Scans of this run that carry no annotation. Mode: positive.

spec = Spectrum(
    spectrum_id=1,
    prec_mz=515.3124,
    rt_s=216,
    x=np.array([86.0955, 104.1067, 146.9812, 164.9930, 176.9922, 184.0731, 216.9784, 240.0991, 313.2732, 314.2769, 415.2226, 459.2474, 460.2511, 478.3288, 479.3351]),
    h=np.array([3.64, 41.87, 25.29, 2.61, 3.06, 2.90, 3.73, 2.24, 29.76, 2.98, 3.29, 100.00, 14.69, 5.54, 2.23])
)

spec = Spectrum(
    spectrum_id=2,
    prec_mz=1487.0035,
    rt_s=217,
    x=np.array([104.1066, 184.0735, 478.3289, 496.3401, 497.3425, 498.3453, 510.3509, 599.4380, 991.6700, 992.6747, 993.6794]),
    h=np.array([8.62, 12.65, 4.58, 100.00, 25.05, 4.41, 2.65, 3.31, 42.33, 21.39, 6.39])
)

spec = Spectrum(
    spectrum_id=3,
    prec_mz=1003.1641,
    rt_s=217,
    x=np.array([104.1073, 105.1092, 184.0736, 313.2705, 459.2473, 460.2502, 478.3301, 496.3389, 497.3408, 498.3465, 508.3394, 510.3554, 511.3569, 518.3203, 519.3240, 520.3215, 991.6688, 992.6754, 993.6747]),
    h=np.array([41.55, 3.35, 38.01, 2.55, 31.40, 7.61, 8.51, 100.00, 30.98, 6.76, 3.68, 2.34, 2.32, 71.14, 20.26, 2.73, 12.96, 10.55, 2.53])
)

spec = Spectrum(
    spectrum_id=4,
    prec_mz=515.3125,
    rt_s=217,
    x=np.array([86.0971, 104.1068, 105.1094, 146.9815, 176.9918, 184.0710, 313.2722, 314.2772, 415.2182, 459.2469, 460.2513, 478.3271]),
    h=np.array([3.28, 47.53, 2.05, 30.64, 2.21, 2.51, 28.61, 4.05, 3.11, 100.00, 10.96, 4.64])
)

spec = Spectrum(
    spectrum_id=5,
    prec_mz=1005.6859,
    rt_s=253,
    x=np.array([104.1077, 105.1089, 184.0728, 185.0812, 186.0762, 341.3040, 487.2811, 506.3615, 507.3635, 522.3544, 523.7638, 524.3705, 525.3727, 526.2823, 526.3738, 527.2832, 546.3478, 547.3616, 923.4601, 1001.6509]),
    h=np.array([14.77, 2.67, 54.74, 4.51, 2.94, 2.76, 2.12, 10.45, 2.76, 2.02, 2.21, 100.00, 28.39, 4.19, 4.19, 3.36, 4.28, 2.94, 2.39, 2.26])
)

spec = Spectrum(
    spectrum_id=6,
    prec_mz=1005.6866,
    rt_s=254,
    x=np.array([104.1064, 184.0732, 185.0751, 341.3040, 506.3584, 524.2001, 524.3703, 525.3708, 526.2864, 526.3768, 546.3521]),
    h=np.array([14.01, 34.18, 2.75, 2.48, 5.61, 2.01, 100.00, 27.51, 3.45, 5.85, 3.05])
)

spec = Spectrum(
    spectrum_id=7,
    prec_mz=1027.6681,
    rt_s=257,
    x=np.array([86.0944, 104.1073, 184.0731, 190.0523, 331.1425, 348.2333, 349.2046, 353.2493, 487.2762, 488.2776, 489.2799, 497.3386, 506.3698, 524.3618, 525.3666, 546.3525, 547.2761, 547.3515, 548.2851, 548.3590, 767.1578, 908.0424, 960.5767, 1007.4638]),
    h=np.array([11.54, 20.75, 15.14, 5.15, 4.99, 5.62, 3.90, 4.84, 34.94, 17.47, 6.24, 5.15, 3.28, 12.63, 3.43, 100.00, 3.74, 41.33, 7.49, 9.36, 4.99, 4.84, 4.06, 5.15])
)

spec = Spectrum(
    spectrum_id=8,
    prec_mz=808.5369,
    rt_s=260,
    x=np.array([86.0948, 95.0807, 97.1050, 104.1073, 105.1060, 146.9815, 160.1225, 164.9921, 177.1105, 184.0735, 198.0861, 221.0117, 286.2850, 299.1044, 341.3065, 458.2597, 478.1703, 487.2797, 488.2824, 489.2212, 489.2892, 506.3620, 524.3651, 525.3657, 543.3266, 543.3599, 543.8040, 546.3522, 547.3548, 548.2916, 548.3550, 572.3856, 751.5571, 805.0500, 805.5226, 806.5334]),
    h=np.array([7.33, 3.47, 3.47, 48.46, 2.70, 11.65, 2.85, 2.62, 2.55, 21.37, 2.55, 2.55, 2.62, 2.62, 8.87, 3.32, 2.62, 100.00, 21.45, 4.24, 6.79, 3.32, 7.02, 3.01, 2.78, 3.86, 3.86, 79.30, 22.68, 3.24, 8.80, 2.85, 3.09, 2.85, 2.62, 3.86])
)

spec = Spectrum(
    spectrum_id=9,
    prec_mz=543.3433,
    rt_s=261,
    x=np.array([86.0992, 104.1070, 146.9510, 146.9817, 164.9920, 176.9956, 341.3027, 342.3089, 369.3304, 443.2527, 487.2777, 488.2820]),
    h=np.array([3.15, 38.26, 2.38, 22.78, 2.89, 2.19, 21.91, 4.34, 2.96, 5.18, 100.00, 13.11])
)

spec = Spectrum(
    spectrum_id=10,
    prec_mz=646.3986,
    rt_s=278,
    x=np.array([165.0936, 199.0218, 468.3567, 469.3643, 470.3668, 471.3685, 627.3895, 646.4008]),
    h=np.array([3.73, 12.62, 2.96, 100.00, 37.60, 10.97, 4.35, 6.92])
)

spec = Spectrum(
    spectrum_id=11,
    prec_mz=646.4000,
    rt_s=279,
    x=np.array([162.9990, 165.0907, 199.0206, 200.0230, 451.3534, 468.3553, 469.3636, 470.3673, 471.3684, 627.3860, 646.3998]),
    h=np.array([2.49, 4.43, 13.38, 2.69, 2.62, 3.92, 100.00, 38.57, 6.16, 3.75, 6.43])
)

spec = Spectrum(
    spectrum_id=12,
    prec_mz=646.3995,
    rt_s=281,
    x=np.array([165.0894, 166.0949, 181.0095, 199.0211, 468.3548, 469.3648, 470.3674, 471.3699, 627.3836, 646.3988]),
    h=np.array([2.21, 3.80, 3.10, 12.23, 2.37, 100.00, 36.04, 6.73, 2.96, 4.99])
)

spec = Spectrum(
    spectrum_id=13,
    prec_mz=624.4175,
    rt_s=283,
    x=np.array([165.0906, 331.9543, 393.9715, 413.9764, 415.9672, 455.9863, 475.9957, 477.9891, 540.0044, 541.0087, 558.0184, 622.0290]),
    h=np.array([2.15, 2.26, 4.19, 3.08, 2.11, 3.99, 3.71, 6.37, 13.56, 2.80, 4.71, 100.00])
)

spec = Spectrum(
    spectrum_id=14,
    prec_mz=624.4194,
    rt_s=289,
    x=np.array([165.0911, 166.0945, 267.9415, 290.9306, 393.9712, 413.9778, 455.9880, 475.9948, 477.9896, 540.0052, 541.0085, 558.0164, 622.0286]),
    h=np.array([31.93, 3.64, 2.46, 2.37, 3.78, 2.60, 3.11, 3.14, 6.34, 14.43, 2.56, 5.94, 100.00])
)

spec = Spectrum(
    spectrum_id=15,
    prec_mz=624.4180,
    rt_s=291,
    x=np.array([165.0912, 166.0940, 289.9427, 331.9547, 353.9559, 393.9721, 413.9777, 415.9748, 455.9845, 475.9919, 477.9892, 540.0062, 541.0092, 558.0145, 622.0286]),
    h=np.array([61.47, 6.29, 2.66, 2.31, 2.31, 3.23, 3.52, 3.02, 4.58, 4.55, 6.88, 15.23, 2.74, 5.96, 100.00])
)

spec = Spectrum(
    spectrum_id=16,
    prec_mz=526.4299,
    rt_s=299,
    x=np.array([86.0993, 104.1088, 105.0722, 105.1110, 123.1170, 125.0028, 133.0848, 142.9393, 147.0554, 159.0747, 163.1505, 184.0736, 184.8825, 185.0526, 185.0739, 186.0736, 188.0878, 199.0372, 207.1733, 212.1442, 220.1157, 258.1152, 282.2762, 287.0838, 289.1732, 327.2067, 341.3015, 342.3071, 353.2993, 363.1084, 403.2408, 444.1827, 496.3770, 506.3588, 524.3610]),
    h=np.array([7.11, 17.66, 13.54, 7.34, 7.34, 18.12, 12.61, 7.57, 8.72, 5.73, 8.95, 100.00, 5.04, 6.42, 6.88, 7.57, 5.28, 8.26, 8.48, 7.80, 8.72, 8.72, 7.57, 8.26, 7.57, 5.51, 8.26, 13.54, 5.73, 7.34, 7.34, 8.48, 6.88, 7.34, 12.16])
)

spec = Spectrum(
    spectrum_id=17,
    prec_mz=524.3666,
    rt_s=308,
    x=np.array([86.0988, 104.1078, 105.1130, 107.0863, 124.9974, 163.0209, 184.0729, 185.0796, 186.0776, 213.2566, 218.1505, 259.1112, 278.2990, 323.1973, 341.3069, 381.3838, 465.2357, 466.2258, 506.3524, 507.3782, 522.3497, 524.3638]),
    h=np.array([8.06, 25.51, 7.60, 7.83, 19.02, 6.71, 100.00, 10.06, 6.04, 6.71, 7.60, 6.71, 6.93, 5.82, 4.92, 7.83, 10.96, 4.47, 10.74, 6.93, 6.93, 8.28])
)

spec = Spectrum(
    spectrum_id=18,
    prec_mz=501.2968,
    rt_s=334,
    x=np.array([142.0731, 145.1059, 169.9893, 184.0746, 191.0668, 307.2582, 462.2288, 483.3271, 498.3534, 501.2973]),
    h=np.array([5.47, 6.30, 4.97, 5.97, 5.31, 4.81, 4.97, 5.80, 5.31, 100.00])
)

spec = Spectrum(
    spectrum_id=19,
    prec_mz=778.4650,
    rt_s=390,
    x=np.array([81.0698, 86.0939, 115.0772, 146.9812, 149.1333, 164.9937, 165.0906, 166.0950, 172.0599, 177.0871, 179.0453, 184.0729, 185.0767, 239.2383, 247.0771, 264.2639, 275.0700, 276.0654, 339.2831, 350.0920, 467.2517, 504.3308, 575.5042, 576.5021, 577.4123, 577.5159, 597.4825, 598.4896, 599.4973, 600.5227, 719.4578, 721.4776, 722.4821, 723.3684, 723.4896, 775.5051]),
    h=np.array([4.19, 16.83, 4.37, 100.00, 5.40, 19.53, 5.21, 5.77, 5.49, 6.70, 5.02, 82.13, 10.97, 5.30, 7.44, 4.46, 9.39, 5.49, 6.88, 7.54, 6.79, 5.30, 16.37, 11.54, 4.93, 21.48, 35.72, 10.14, 28.83, 5.67, 4.19, 22.14, 10.05, 4.65, 25.68, 4.09])
)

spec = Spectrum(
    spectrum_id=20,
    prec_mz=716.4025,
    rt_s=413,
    x=np.array([81.0357, 91.0503, 101.0734, 104.0582, 119.0856, 120.0878, 131.0541, 133.0643, 135.0834, 155.0036, 157.0332, 165.0936, 171.0120, 171.0512, 176.9922, 184.0732, 219.0880, 221.1113, 235.2092, 237.0940, 245.1024, 251.0270, 271.1305, 279.1302, 303.1815, 304.1672, 304.1865, 305.1789, 318.3039, 411.2023, 413.2147, 417.2227, 497.1980, 542.0186, 565.2783, 700.3771]),
    h=np.array([6.59, 5.86, 6.44, 6.44, 100.00, 12.01, 5.12, 13.90, 5.12, 6.15, 5.12, 5.86, 7.61, 5.12, 5.27, 40.41, 7.32, 11.27, 5.27, 6.15, 11.57, 7.76, 6.00, 5.27, 13.02, 5.71, 5.42, 8.49, 5.86, 5.86, 8.64, 8.20, 7.46, 6.44, 5.71, 7.03])
)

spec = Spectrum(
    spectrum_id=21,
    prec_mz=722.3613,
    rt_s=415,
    x=np.array([82.9307, 97.0970, 120.0867, 149.1396, 153.0906, 155.0160, 170.1192, 184.0723, 185.0757, 186.0791, 197.0392, 227.0805, 238.0949, 265.2469, 292.3036, 293.3133, 294.2718, 310.3177, 545.5055, 577.5116, 578.5307, 587.2988, 615.3164, 656.6180, 706.6879, 718.6255, 720.5171, 720.6069, 722.3512]),
    h=np.array([6.38, 7.23, 7.23, 7.23, 6.38, 7.45, 6.81, 100.00, 19.36, 7.02, 6.60, 6.81, 8.72, 8.51, 9.58, 4.68, 6.38, 7.23, 7.02, 4.25, 4.68, 8.51, 6.60, 5.96, 7.02, 4.47, 9.58, 4.25, 27.25])
)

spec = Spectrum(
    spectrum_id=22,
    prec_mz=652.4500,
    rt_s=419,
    x=np.array([109.0967, 137.0858, 156.0418, 158.0532, 173.9352, 178.1242, 184.0730, 189.1127, 218.1537, 219.1570, 236.2380, 247.2460, 264.2686, 265.2515, 266.2457, 278.2856, 279.2887, 282.2740, 282.3174, 292.3029, 298.2514, 318.2921, 323.2796, 368.3837, 428.2874, 435.2389, 435.3005, 436.3064, 437.1646, 437.3088, 438.3004, 468.2891, 478.3671, 592.3781, 632.6294, 650.5026]),
    h=np.array([5.55, 6.73, 6.06, 5.05, 5.22, 6.73, 24.58, 4.21, 100.00, 11.61, 10.10, 6.40, 41.09, 4.21, 4.88, 8.08, 4.88, 9.43, 5.89, 4.71, 5.22, 4.88, 5.89, 8.75, 5.89, 8.08, 76.61, 26.93, 5.22, 6.90, 4.71, 5.05, 5.39, 6.90, 6.73, 6.40])
)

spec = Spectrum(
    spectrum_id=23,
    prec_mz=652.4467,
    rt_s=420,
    x=np.array([125.1339, 127.1512, 157.0833, 174.0796, 178.1216, 184.0730, 188.1128, 218.1541, 219.1567, 236.2418, 237.2417, 252.2715, 256.2584, 264.2704, 265.1826, 265.2647, 270.2721, 278.2870, 279.2901, 282.2709, 283.2812, 296.2976, 299.0980, 344.3059, 368.3967, 379.3802, 381.3920, 434.2756, 435.2986, 436.3019, 437.2949, 475.7965, 633.6419, 634.6548, 635.4299, 650.5371]),
    h=np.array([4.24, 3.41, 3.20, 3.20, 7.45, 10.44, 3.20, 100.00, 19.45, 7.03, 3.20, 5.58, 3.10, 23.68, 3.83, 4.34, 3.20, 3.20, 4.86, 5.69, 4.24, 3.10, 3.10, 3.62, 4.14, 3.83, 3.10, 5.07, 95.26, 13.44, 3.41, 3.83, 3.00, 4.65, 3.20, 3.10])
)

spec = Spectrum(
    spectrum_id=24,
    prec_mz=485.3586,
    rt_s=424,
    x=np.array([156.1413, 163.1431, 184.0755, 207.0999, 239.7542, 255.1996, 485.3575]),
    h=np.array([8.39, 9.35, 6.48, 6.48, 7.20, 7.67, 100.00])
)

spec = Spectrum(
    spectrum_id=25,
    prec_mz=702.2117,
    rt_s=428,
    x=np.array([147.0638, 167.0578, 184.0716, 223.0647, 224.0606, 225.0428, 226.0480, 239.0942, 254.2507, 266.9981, 268.9825, 281.0535, 285.0092, 286.0074, 287.0137, 299.0630, 300.0579, 301.0593, 303.0180, 303.0750, 341.0158, 355.0696, 356.0656, 357.0691, 359.0271, 360.0260, 361.0271, 371.1007, 373.0826, 374.0767, 388.3183, 415.0469, 419.9989, 429.0867, 447.1144, 503.1129]),
    h=np.array([13.89, 40.92, 49.24, 85.11, 17.42, 47.49, 11.36, 16.42, 10.10, 16.42, 12.88, 15.91, 35.86, 22.99, 16.42, 100.00, 16.66, 27.03, 35.11, 10.35, 24.50, 98.00, 31.32, 21.72, 50.78, 33.33, 17.93, 50.49, 24.50, 10.35, 11.11, 11.11, 13.89, 29.30, 14.90, 10.61])
)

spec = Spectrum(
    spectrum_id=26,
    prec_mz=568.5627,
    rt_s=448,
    x=np.array([79.0528, 97.1011, 107.0883, 169.1931, 240.0809, 252.2698, 264.2327, 264.2665, 265.2644, 266.2809, 280.3069, 281.1766, 282.2460, 282.2781, 283.2813, 284.2916, 289.1834, 299.3127, 300.2905, 301.2814, 301.3166, 309.3282, 310.1234, 310.2590, 310.3121, 311.2616, 311.3104, 312.3228, 313.3152, 327.3384, 328.3374, 549.4984, 550.5345, 566.3101, 568.5681]),
    h=np.array([6.79, 8.83, 8.83, 9.05, 6.79, 6.79, 9.95, 13.57, 9.28, 7.01, 8.14, 7.01, 5.43, 100.00, 25.34, 7.01, 9.28, 18.55, 21.26, 7.92, 6.11, 27.61, 5.65, 4.98, 61.52, 4.98, 22.17, 15.83, 14.03, 31.01, 12.22, 7.69, 11.54, 6.11, 16.97])
)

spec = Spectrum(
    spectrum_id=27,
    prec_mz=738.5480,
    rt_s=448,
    x=np.array([117.0897, 124.9960, 149.1031, 184.0736, 185.0751, 199.0821, 221.0710, 292.3016, 312.3278, 329.2465, 479.9619, 484.3108, 485.3430, 497.3225, 520.4333, 676.9315, 697.4410, 700.4683, 735.5067, 735.5579, 736.4358, 738.5441]),
    h=np.array([8.15, 7.41, 7.41, 45.68, 14.32, 7.41, 8.89, 7.90, 7.65, 7.41, 7.90, 8.39, 7.65, 7.41, 8.15, 7.65, 7.41, 8.15, 9.63, 4.94, 7.65, 100.00])
)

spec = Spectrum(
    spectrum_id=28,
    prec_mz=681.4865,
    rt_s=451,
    x=np.array([100.0829, 117.0899, 175.1331, 233.1853, 264.2628, 292.2731, 300.2830, 312.3291, 318.2970, 319.3032, 341.0214, 383.1373, 397.4262, 411.8966, 439.1518, 439.2033, 440.2080, 495.2632, 496.2696, 497.2667, 551.3251, 552.2348, 552.3322, 553.3351, 583.9258, 607.3157, 607.3890, 608.3149, 608.3919, 609.0494, 609.4003, 610.3873, 662.6855, 663.4531, 664.4567, 666.4925]),
    h=np.array([5.88, 4.85, 6.76, 5.00, 6.03, 6.91, 5.29, 8.97, 5.29, 5.00, 5.15, 13.09, 6.47, 5.00, 10.30, 25.29, 7.06, 100.00, 40.89, 7.79, 98.10, 10.30, 48.83, 11.47, 5.00, 12.94, 67.04, 6.62, 34.11, 6.91, 17.65, 5.00, 6.18, 42.36, 16.03, 5.00])
)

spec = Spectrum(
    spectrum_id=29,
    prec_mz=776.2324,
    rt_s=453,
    x=np.array([167.0575, 168.0296, 175.1351, 215.1395, 223.0637, 224.0640, 225.0442, 227.0185, 239.0911, 266.9997, 268.9754, 269.9777, 281.0515, 285.0098, 297.0796, 299.0621, 300.0587, 302.9908, 303.0187, 341.0180, 342.0076, 355.0698, 356.0690, 359.0256, 360.0269, 361.0329, 371.0995, 372.0963, 373.0800, 375.0805, 415.0413, 429.0893, 430.0904, 431.0904, 445.1209, 584.3973]),
    h=np.array([25.71, 6.87, 7.57, 7.04, 45.78, 9.16, 23.06, 8.28, 7.92, 7.75, 8.62, 8.80, 21.48, 19.19, 16.91, 62.70, 11.97, 7.75, 23.94, 17.79, 9.68, 100.00, 37.84, 62.16, 20.59, 7.57, 20.95, 25.34, 23.24, 12.32, 8.45, 39.79, 16.72, 7.39, 7.75, 7.04])
)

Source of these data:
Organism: Mus musculus
Instrument: impact
Genotype: ApoE knockout
Material: feces
Project: ApoE-Knockout Mice Hypoxia Antibiotics
Repository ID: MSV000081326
